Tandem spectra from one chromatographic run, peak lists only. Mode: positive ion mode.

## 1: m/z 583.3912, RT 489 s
|ProductMz|intensity|
|---:|---:|
|580.385|37|
|583.393|999|

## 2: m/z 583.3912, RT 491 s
|ProductMz|intensity|
|---:|---:|
|581.618|21|
|583.395|999|

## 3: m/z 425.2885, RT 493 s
|ProductMz|intensity|
|---:|---:|
|425.289|999|
|425.353|28|

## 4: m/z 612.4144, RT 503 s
|ProductMz|intensity|
|---:|---:|
|609.342|86|
|610.350|51|
|612.414|999|

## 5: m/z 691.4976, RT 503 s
|ProductMz|intensity|
|---:|---:|
|689.482|52|
|691.499|999|

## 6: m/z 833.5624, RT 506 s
|ProductMz|intensity|
|---:|---:|
|833.441|55|
|833.560|999|

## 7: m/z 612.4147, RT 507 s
|ProductMz|intensity|
|---:|---:|
|216.926|13|
|283.263|26|
|609.342|94|
|610.347|50|
|612.414|999|

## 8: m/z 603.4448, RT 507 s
|ProductMz|intensity|
|---:|---:|
|117.093|127|
|157.104|50|
|175.137|73|
|313.196|57|
|331.209|59|
|389.252|172|
|447.300|108|
|505.333|109|
|603.448|999|

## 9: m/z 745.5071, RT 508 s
|ProductMz|intensity|
|---:|---:|
|745.383|25|
|745.508|999|

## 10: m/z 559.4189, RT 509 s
|ProductMz|intensity|
|---:|---:|
|82.947|43|
|559.423|999|

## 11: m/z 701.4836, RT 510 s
|ProductMz|intensity|
|---:|---:|
|701.484|999|

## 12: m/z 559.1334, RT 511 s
|ProductMz|intensity|
|---:|---:|
|559.133|999|

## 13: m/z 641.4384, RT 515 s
|ProductMz|intensity|
|---:|---:|
|638.606|63|
|641.436|999|

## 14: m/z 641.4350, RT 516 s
|ProductMz|intensity|
|---:|---:|
|242.849|21|
|283.268|29|
|311.297|38|
|639.425|22|
|641.436|999|

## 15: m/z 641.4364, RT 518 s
|ProductMz|intensity|
|---:|---:|
|80.949|15|
|311.304|18|
|641.435|999|

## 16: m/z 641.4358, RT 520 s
|ProductMz|intensity|
|---:|---:|
|137.011|14|
|641.436|999|

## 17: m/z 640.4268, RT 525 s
|ProductMz|intensity|
|---:|---:|
|283.266|80|
|640.427|999|

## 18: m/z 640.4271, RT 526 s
|ProductMz|intensity|
|---:|---:|
|283.270|40|
|398.951|56|
|590.361|40|
|640.427|999|

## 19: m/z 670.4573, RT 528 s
|ProductMz|intensity|
|---:|---:|
|670.458|999|

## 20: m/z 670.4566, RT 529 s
|ProductMz|intensity|
|---:|---:|
|670.458|999|

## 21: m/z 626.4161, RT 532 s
|ProductMz|intensity|
|---:|---:|
|393.975|21|
|414.979|13|
|456.993|24|
|475.999|18|
|477.004|28|
|477.995|20|
|478.995|20|
|479.995|23|
|540.005|16|
|541.012|127|
|542.014|27|
|559.026|37|
|560.018|15|
|622.029|32|
|622.947|21|
|623.034|999|
|624.039|264|
|626.413|249|

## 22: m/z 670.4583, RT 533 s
|ProductMz|intensity|
|---:|---:|
|80.950|11|
|184.890|7|
|407.201|16|
|617.308|7|
|670.458|999|

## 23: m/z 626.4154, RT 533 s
|ProductMz|intensity|
|---:|---:|
|393.967|17|
|415.979|14|
|456.993|30|
|476.999|22|
|477.992|24|
|478.994|37|
|540.008|22|
|541.011|111|
|542.017|26|
|559.016|21|
|560.028|17|
|603.921|15|
|622.027|28|
|622.907|13|
|623.036|999|
|623.857|14|
|624.036|198|
|626.413|117|

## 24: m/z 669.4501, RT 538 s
|ProductMz|intensity|
|---:|---:|
|184.889|37|
|666.742|34|
|669.451|999|

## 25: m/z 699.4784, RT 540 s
|ProductMz|intensity|
|---:|---:|
|699.478|999|

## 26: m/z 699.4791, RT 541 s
|ProductMz|intensity|
|---:|---:|
|699.476|999|

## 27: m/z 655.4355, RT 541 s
|ProductMz|intensity|
|---:|---:|
|632.432|53|
|653.439|44|
|655.431|999|

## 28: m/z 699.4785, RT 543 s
|ProductMz|intensity|
|---:|---:|
|643.410|7|
|699.478|999|

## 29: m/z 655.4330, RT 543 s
|ProductMz|intensity|
|---:|---:|
|115.079|36|
|632.439|79|
|632.933|54|
|655.432|999|

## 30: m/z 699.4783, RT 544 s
|ProductMz|intensity|
|---:|---:|
|505.328|6|
|699.477|999|

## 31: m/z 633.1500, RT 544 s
|ProductMz|intensity|
|---:|---:|
|73.049|9|
|223.064|25|
|225.059|12|
|227.043|7|
|267.998|7|
|268.998|7|
|281.057|11|
|300.066|7|
|301.062|9|
|333.203|7|
|342.029|7|
|355.072|20|
|356.073|7|
|357.069|38|
|358.069|11|
|361.020|7|
|633.151|999|

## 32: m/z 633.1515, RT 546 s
|ProductMz|intensity|
|---:|---:|
|209.028|9|
|223.066|9|
|225.057|14|
|267.001|10|
|268.996|9|
|283.050|9|
|299.068|11|
|301.061|11|
|343.018|12|
|356.072|23|
|357.075|33|
|358.057|9|
|373.096|10|
|633.150|999|

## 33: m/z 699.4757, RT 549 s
|ProductMz|intensity|
|---:|---:|
|698.469|999|
|698.970|743|
|699.477|971|

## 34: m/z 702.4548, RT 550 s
|ProductMz|intensity|
|---:|---:|
|698.971|632|
|699.475|999|
|699.978|731|
|700.492|199|
|702.454|602|

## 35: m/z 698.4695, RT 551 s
|ProductMz|intensity|
|---:|---:|
|184.075|50|
|242.848|50|
|284.812|79|
|698.471|999|

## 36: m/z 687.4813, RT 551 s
|ProductMz|intensity|
|---:|---:|
|115.078|51|
|621.409|53|
|661.448|51|
|662.464|54|
|684.451|999|
|684.955|876|
|685.454|296|
|685.954|136|

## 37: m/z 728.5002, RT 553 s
|ProductMz|intensity|
|---:|---:|
|724.969|36|
|725.464|27|
|725.515|17|
|725.964|19|
|728.499|999|

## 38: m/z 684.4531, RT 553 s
|ProductMz|intensity|
|---:|---:|
|661.458|43|
|661.928|24|
|661.987|30|
|680.946|80|
|681.444|102|
|681.947|27|
|684.456|999|

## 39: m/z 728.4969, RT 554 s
|ProductMz|intensity|
|---:|---:|
|184.889|9|
|284.814|8|
|724.972|11|
|725.470|12|
|725.969|8|
|728.498|999|

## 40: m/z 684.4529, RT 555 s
|ProductMz|intensity|
|---:|---:|
|661.453|41|
|661.956|33|
|662.444|40|
|680.938|92|
|681.430|85|
|681.950|36|
|684.454|999|

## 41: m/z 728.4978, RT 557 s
|ProductMz|intensity|
|---:|---:|
|337.103|17|
|728.498|999|

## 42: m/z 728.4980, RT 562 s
|ProductMz|intensity|
|---:|---:|
|337.104|36|
|726.484|52|
|726.989|48|
|728.496|999|

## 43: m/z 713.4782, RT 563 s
|ProductMz|intensity|
|---:|---:|
|331.216|27|
|690.475|37|
|690.962|36|
|691.470|27|
|713.474|999|

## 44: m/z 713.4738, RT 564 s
|ProductMz|intensity|
|---:|---:|
|115.076|19|
|184.891|27|
|690.468|61|
|690.965|40|
|691.459|19|
|713.474|999|

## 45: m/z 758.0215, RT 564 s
|ProductMz|intensity|
|---:|---:|
|284.815|24|
|365.139|16|
|758.022|999|

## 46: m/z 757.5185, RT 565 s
|ProductMz|intensity|
|---:|---:|
|80.949|10|
|215.144|6|
|757.519|999|

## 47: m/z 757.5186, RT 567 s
|ProductMz|intensity|
|---:|---:|
|756.510|32|
|757.011|27|
|757.315|7|
|757.520|999|
|757.770|6|
|757.847|6|

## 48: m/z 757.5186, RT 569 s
|ProductMz|intensity|
|---:|---:|
|563.377|5|
|757.519|999|

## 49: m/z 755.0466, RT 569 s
|ProductMz|intensity|
|---:|---:|
|157.103|925|
|365.140|925|
|447.294|999|
|563.377|850|

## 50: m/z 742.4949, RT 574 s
|ProductMz|intensity|
|---:|---:|
|115.075|36|
|284.816|19|
|387.239|30|
|445.278|33|
|505.348|20|
|561.359|25|
|563.381|24|
|619.397|21|
|719.503|62|
|736.472|22|
|742.496|999|

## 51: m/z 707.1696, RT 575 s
|ProductMz|intensity|
|---:|---:|
|223.067|19|
|224.066|9|
|225.045|7|
|267.000|7|
|281.052|11|
|283.051|11|
|285.009|9|
|286.015|9|
|341.017|10|
|342.018|9|
|343.018|7|
|355.072|25|
|356.070|21|
|357.070|21|
|358.065|8|
|429.092|8|
|431.090|8|
|707.168|999|

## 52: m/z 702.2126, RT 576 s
|ProductMz|intensity|
|---:|---:|
|73.048|107|
|149.047|107|
|207.035|125|
|223.066|410|
|224.066|99|
|267.001|193|
|281.053|283|
|282.056|106|
|285.012|173|
|299.065|244|
|341.020|398|
|355.072|999|
|356.070|332|
|357.070|225|
|359.029|211|
|371.104|194|
|429.087|278|
|431.091|94|

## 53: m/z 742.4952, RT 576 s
|ProductMz|intensity|
|---:|---:|
|117.091|29|
|337.112|18|
|719.486|26|
|719.991|18|
|742.496|999|

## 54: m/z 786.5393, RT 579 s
|ProductMz|intensity|
|---:|---:|
|785.530|44|
|786.033|27|
|786.186|6|
|786.332|8|
|786.539|999|
|786.831|6|
|786.889|5|

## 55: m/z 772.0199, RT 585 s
|ProductMz|intensity|
|---:|---:|
|81.033|25|
|115.079|55|
|117.091|64|
|175.133|58|
|255.153|33|
|284.812|27|
|387.238|30|
|389.253|58|
|445.281|37|
|447.294|60|
|505.333|36|
|561.359|42|
|563.376|30|
|621.415|56|
|737.510|35|
|749.004|29|
|770.506|27|
|772.018|999|

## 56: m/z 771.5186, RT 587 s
|ProductMz|intensity|
|---:|---:|
|175.137|31|
|338.114|21|
|680.457|26|
|737.504|35|
|748.517|41|
|771.518|999|

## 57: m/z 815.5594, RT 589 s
|ProductMz|intensity|
|---:|---:|
|337.106|9|
|400.735|9|
|814.048|10|
|815.559|999|

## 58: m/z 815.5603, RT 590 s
|ProductMz|intensity|
|---:|---:|
|337.109|7|
|679.473|5|
|815.561|999|

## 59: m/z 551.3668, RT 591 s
|ProductMz|intensity|
|---:|---:|
|298.354|101|
|548.619|110|
|551.371|999|

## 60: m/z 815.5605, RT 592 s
|ProductMz|intensity|
|---:|---:|
|505.339|7|
|815.561|999|

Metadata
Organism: Homo sapiens
Acquired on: maXis
Sample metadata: material: vaginal swab; method: C18 RP-UHPLC, positive, Bruker maXis Impact; clinical group: pregnant; treatment: after probiotic supplement
Project: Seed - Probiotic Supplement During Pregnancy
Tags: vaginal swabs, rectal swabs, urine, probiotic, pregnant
